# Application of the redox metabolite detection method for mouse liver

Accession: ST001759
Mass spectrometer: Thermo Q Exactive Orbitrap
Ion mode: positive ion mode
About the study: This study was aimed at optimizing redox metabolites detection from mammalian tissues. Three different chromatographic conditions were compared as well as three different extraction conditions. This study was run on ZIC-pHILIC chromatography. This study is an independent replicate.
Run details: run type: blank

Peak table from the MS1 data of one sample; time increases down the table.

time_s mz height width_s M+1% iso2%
1216 155.047 1.8e4 23 - -
1216 182.165 1.5e4 26 - -
1216 155.070 1.4e4 30 - -
1216 284.867 1.3e4 15 - -
1218 229.143 2.1e4 14 - -
1218 371.315 1.7e4 39 - -
1218 219.971 1.4e4 11 - -
1219 360.864 2.0e4 65 - -
1219 576.410 1.9e4 41 - -
1219 179.128 1.7e4 23 - -
1219 462.857 1.7e4 27 - -
1219 154.123 1.7e4 17 - -
1219 288.195 1.7e4 27 - -
1219 240.943 1.6e4 24 - -
1219 450.851 1.6e4 11 - -
1219 297.082 1.3e4 11 - -
1221 221.138 1.7e4 63 - -
1222 144.102 2.2e4 240 - -
1222 172.141 1.8e4 18 - -
1222 317.149 1.7e4 14 - -
1222 309.227 1.2e4 20 - -
1224 124.097 1.7e4 83 - -
1224 326.146 1.5e4 14 - -
1224 234.134 1.5e4 38 - -
1224 173.081 1.1e4 20 - -
1225 620.436 2.0e4 12 - -
1225 127.087 1.7e4 97 - -
1225 117.102 1.6e4 8 - -
1225 78.956 1.4e4 26 - -
1225 157.028 1.4e4 11 - -
1225 146.081 1.3e4 23 - -
1225 550.810 1.1e4 8 - -
1227 418.892 2.4e4 30 - -
1227 356.855 1.7e4 18 - -
1227 241.191 1.5e4 18 - -
1227 260.997 1.3e4 12 - -
1228 213.185 2.1e4 71 - -
1228 145.134 1.4e4 11 - -
1230 178.956 1.8e4 18 - -
1230 314.146 1.5e4 12 - -
1230 222.946 1.4e4 8 - -
1230 211.133 1.3e4 14 - -
1231 137.060 1.5e4 15 - -
1231 332.330 1.4e4 21 - -
1231 279.180 1.2e4 15 - -
1231 170.154 9.7e3 11 - -
1233 322.905 2.3e4 51 - -
1233 164.107 1.7e4 24 - -
1233 175.096 1.2e4 11 - -
1234 124.041 1.9e4 29 - -
1234 220.199 1.4e4 12 - -
1234 213.148 1.3e4 14 - -
1236 344.887 1.6e4 12 - -
1236 456.813 1.3e4 17 - -
1236 452.880 1.3e4 12 - -
1236 112.076 1.2e4 17 - -
1237 187.096 2.1e4 72 - -
1237 208.133 1.6e4 20 - -
1237 116.002 1.6e4 30 - -
1237 195.138 1.5e4 20 - -
1237 262.165 1.4e4 15 - -
1237 153.066 1.4e4 15 - -
1239 550.217 2.0e4 36 - -
1240 167.143 1.6e4 12 - -
1240 88.112 1.3e4 9 - -
1240 212.149 1.2e4 26 - -
1242 342.861 1.6e4 11 - -
1243 476.198 1.7e4 18 - -
1243 188.942 1.3e4 20 - -
1243 99.055 1.3e4 9 - -
1243 324.859 1.2e4 26 - -
1243 159.113 1.1e4 8 - -
1245 231.159 1.7e4 17 - -
1245 96.044 1.6e4 33 - -
1245 201.160 1.3e4 8 - -
1247 280.923 1.2e4 14 - -
1248 200.172 1.6e4 15 - -
1250 256.933 1.4e4 11 - -
1251 178.969 1.2e4 11 - -
